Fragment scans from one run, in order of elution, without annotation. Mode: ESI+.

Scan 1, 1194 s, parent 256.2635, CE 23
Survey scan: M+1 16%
x=256.1860 y=8 | x=256.2632 y=999

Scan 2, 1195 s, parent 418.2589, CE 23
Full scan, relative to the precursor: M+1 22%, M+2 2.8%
x=61.0503 y=690 | x=142.8229 y=681 | x=191.1348 y=811 | x=214.9947 y=785 | x=377.1934 y=742 | x=407.2758 y=841 | x=418.2587 y=999

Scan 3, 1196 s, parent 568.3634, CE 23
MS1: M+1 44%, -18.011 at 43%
x=172.8864 y=170 | x=173.8894 y=174 | x=182.1947 y=180 | x=262.9641 y=223 | x=300.9543 y=205 | x=483.2712 y=999

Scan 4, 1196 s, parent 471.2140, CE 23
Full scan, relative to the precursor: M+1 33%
x=62.0358 y=21 | x=135.0275 y=21 | x=175.8374 y=21 | x=237.1345 y=28 | x=271.7943 y=20 | x=275.2093 y=20 | x=292.9677 y=20 | x=439.2815 y=23 | x=471.2140 y=999

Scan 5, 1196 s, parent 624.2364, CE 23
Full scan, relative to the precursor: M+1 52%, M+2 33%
x=158.9739 y=608 | x=202.0657 y=999 | x=204.8489 y=490 | x=221.0841 y=623 | x=453.3568 y=603

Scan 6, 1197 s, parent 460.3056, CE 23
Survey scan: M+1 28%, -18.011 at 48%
x=117.9176 y=999 | x=177.8690 y=989 | x=367.8142 y=989

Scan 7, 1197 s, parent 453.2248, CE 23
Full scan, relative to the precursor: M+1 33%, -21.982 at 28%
x=55.8979 y=25 | x=81.0698 y=82 | x=89.0598 y=26 | x=95.0858 y=33 | x=109.1009 y=35 | x=134.9029 y=26 | x=183.1745 y=53 | x=273.1035 y=30 | x=398.0773 y=34 | x=453.2245 y=999

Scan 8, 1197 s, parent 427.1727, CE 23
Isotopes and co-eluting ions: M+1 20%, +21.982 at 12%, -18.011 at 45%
x=86.9813 y=11 | x=90.9764 y=15 | x=332.9823 y=12 | x=427.1723 y=999

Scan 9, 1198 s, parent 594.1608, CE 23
x=65.8844 y=715 | x=71.0348 y=742 | x=94.8922 y=809 | x=245.8118 y=999 | x=410.7379 y=770 | x=442.0987 y=762 | x=556.4482 y=835

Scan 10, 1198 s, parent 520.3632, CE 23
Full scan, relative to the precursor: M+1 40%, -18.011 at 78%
x=179.9105 y=816 | x=299.0602 y=999 | x=302.1846 y=937 | x=336.0584 y=760

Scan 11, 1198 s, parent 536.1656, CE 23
x=223.9413 y=192 | x=249.9402 y=213 | x=281.0504 y=276 | x=299.0625 y=999 | x=415.0351 y=349

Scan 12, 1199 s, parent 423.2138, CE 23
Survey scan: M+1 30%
x=88.8775 y=8 | x=89.0596 y=16 | x=97.8565 y=9 | x=133.0860 y=14 | x=135.9828 y=8 | x=141.9158 y=9 | x=147.9020 y=8 | x=208.7587 y=8 | x=299.9634 y=9 | x=363.1244 y=8 | x=363.7878 y=9 | x=423.2140 y=999

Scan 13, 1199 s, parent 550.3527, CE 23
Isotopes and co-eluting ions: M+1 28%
x=87.9933 y=501 | x=136.0142 y=567 | x=136.0210 y=482 | x=144.8724 y=510 | x=202.0656 y=999 | x=240.8683 y=650 | x=314.2285 y=528 | x=339.4139 y=552 | x=409.2539 y=497 | x=416.7679 y=545 | x=547.8803 y=594

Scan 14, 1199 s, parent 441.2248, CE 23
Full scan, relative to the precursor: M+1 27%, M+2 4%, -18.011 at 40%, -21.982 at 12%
x=441.2244 y=999 | x=441.2973 y=60

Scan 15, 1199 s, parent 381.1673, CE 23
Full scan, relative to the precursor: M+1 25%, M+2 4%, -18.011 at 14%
x=349.8442 y=5 | x=381.1672 y=999

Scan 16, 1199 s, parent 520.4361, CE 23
x=80.0330 y=771 | x=126.0446 y=920 | x=226.1478 y=983 | x=276.3401 y=999

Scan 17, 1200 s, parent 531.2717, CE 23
x=60.9927 y=25 | x=64.8831 y=24 | x=71.0395 y=27 | x=71.1032 y=22 | x=96.0556 y=28 | x=124.9800 y=24 | x=192.8961 y=27 | x=250.8699 y=26 | x=266.1748 y=42 | x=531.2720 y=999

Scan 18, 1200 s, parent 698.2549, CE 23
x=94.0893 y=150 | x=102.1277 y=999 | x=141.9847 y=168 | x=197.9074 y=139 | x=203.8365 y=148 | x=220.9871 y=138 | x=239.0943 y=258 | x=295.1034 y=353 | x=354.8710 y=137 | x=369.1210 y=262 | x=397.3311 y=265 | x=447.9147 y=150 | x=481.4232 y=157 | x=509.4553 y=408 | x=537.4845 y=270

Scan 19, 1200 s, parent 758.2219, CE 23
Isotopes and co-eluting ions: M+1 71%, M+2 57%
x=95.0159 y=29 | x=149.0447 y=73 | x=167.0554 y=68 | x=207.9826 y=35 | x=221.0849 y=125 | x=225.0437 y=95 | x=239.0951 y=198 | x=281.0513 y=291 | x=295.1034 y=79 | x=299.0401 y=48 | x=299.0617 y=999 | x=315.1939 y=38 | x=341.0190 y=94 | x=355.0703 y=341 | x=359.0289 y=320 | x=383.1190 y=34 | x=415.0370 y=378 | x=416.1847 y=32 | x=429.0882 y=506 | x=430.0866 y=45 | x=447.1014 y=32 | x=475.0034 y=43 | x=475.8541 y=31 | x=503.1075 y=409 | x=519.1559 y=32 | x=540.3287 y=34 | x=563.0742 y=34 | x=631.0535 y=42 | x=758.2216 y=64

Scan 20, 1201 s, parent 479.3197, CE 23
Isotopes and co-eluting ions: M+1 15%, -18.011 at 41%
x=229.9711 y=975 | x=236.7794 y=864 | x=334.0662 y=881 | x=381.7261 y=999 | x=430.6685 y=953

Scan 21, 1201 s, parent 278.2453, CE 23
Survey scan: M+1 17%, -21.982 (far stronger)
x=55.9325 y=117 | x=139.1293 y=126 | x=149.0231 y=374 | x=157.9798 y=122 | x=174.1832 y=137 | x=212.0045 y=140 | x=243.8849 y=142 | x=278.2453 y=999

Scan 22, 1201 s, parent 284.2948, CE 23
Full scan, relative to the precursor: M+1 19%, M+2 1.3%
x=284.2946 y=999

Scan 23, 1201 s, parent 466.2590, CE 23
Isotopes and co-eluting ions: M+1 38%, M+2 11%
x=53.6808 y=464 | x=57.6385 y=508 | x=72.3300 y=473 | x=72.3341 y=561 | x=78.7255 y=525 | x=82.7357 y=475 | x=98.8534 y=595 | x=114.4468 y=444 | x=120.2356 y=581 | x=122.4905 y=477 | x=126.7464 y=488 | x=146.3701 y=556 | x=238.5014 y=520 | x=381.1664 y=999

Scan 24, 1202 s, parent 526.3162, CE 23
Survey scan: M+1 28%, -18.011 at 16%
x=57.9727 y=110 | x=107.9669 y=225 | x=121.9380 y=94 | x=179.8783 y=94 | x=188.1061 y=89 | x=327.2015 y=232 | x=346.3058 y=92 | x=441.2243 y=999 | x=467.2234 y=111

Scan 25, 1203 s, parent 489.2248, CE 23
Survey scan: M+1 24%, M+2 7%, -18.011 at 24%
x=267.0172 y=7 | x=337.6919 y=8 | x=377.1886 y=13 | x=433.2512 y=9 | x=489.2243 y=999

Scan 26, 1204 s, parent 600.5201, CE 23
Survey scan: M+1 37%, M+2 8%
x=76.8834 y=816 | x=89.0209 y=993 | x=104.9180 y=945 | x=123.0965 y=774 | x=233.8256 y=892 | x=407.0219 y=857 | x=442.2975 y=999 | x=583.0204 y=996

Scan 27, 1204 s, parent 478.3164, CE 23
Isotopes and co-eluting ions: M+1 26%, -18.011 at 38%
x=102.1280 y=999 | x=130.1443 y=934 | x=241.8888 y=943 | x=324.9802 y=963

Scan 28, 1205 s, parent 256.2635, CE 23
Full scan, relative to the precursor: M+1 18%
x=256.1859 y=7 | x=256.2631 y=999

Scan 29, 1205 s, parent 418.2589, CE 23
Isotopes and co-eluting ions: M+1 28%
x=202.0656 y=999 | x=235.1527 y=559 | x=325.9509 y=604 | x=418.2603 y=859

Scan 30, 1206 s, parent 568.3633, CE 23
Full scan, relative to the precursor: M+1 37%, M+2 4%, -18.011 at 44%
x=75.9844 y=341 | x=114.9091 y=346 | x=134.1052 y=291 | x=180.8835 y=273 | x=197.8366 y=311 | x=210.2424 y=326 | x=244.1875 y=301 | x=264.2958 y=322 | x=350.3689 y=330 | x=483.2720 y=999

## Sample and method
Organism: Homo sapiens
Acquired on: Thermo Orbitrap Exploris 240
Preparation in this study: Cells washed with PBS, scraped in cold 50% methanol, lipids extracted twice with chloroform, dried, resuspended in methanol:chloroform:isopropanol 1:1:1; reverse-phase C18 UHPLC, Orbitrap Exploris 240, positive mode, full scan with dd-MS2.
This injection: time: 24 hours post infection; strain: HFF-hTERT fibroblasts; treatment: HCMV infection (TB40/E-GFP); material: cultured fibroblast cells; chromatography: Reversed phase; Phenomenex Kinetex C18 (100 x 2.1mm,2.6um)
Project: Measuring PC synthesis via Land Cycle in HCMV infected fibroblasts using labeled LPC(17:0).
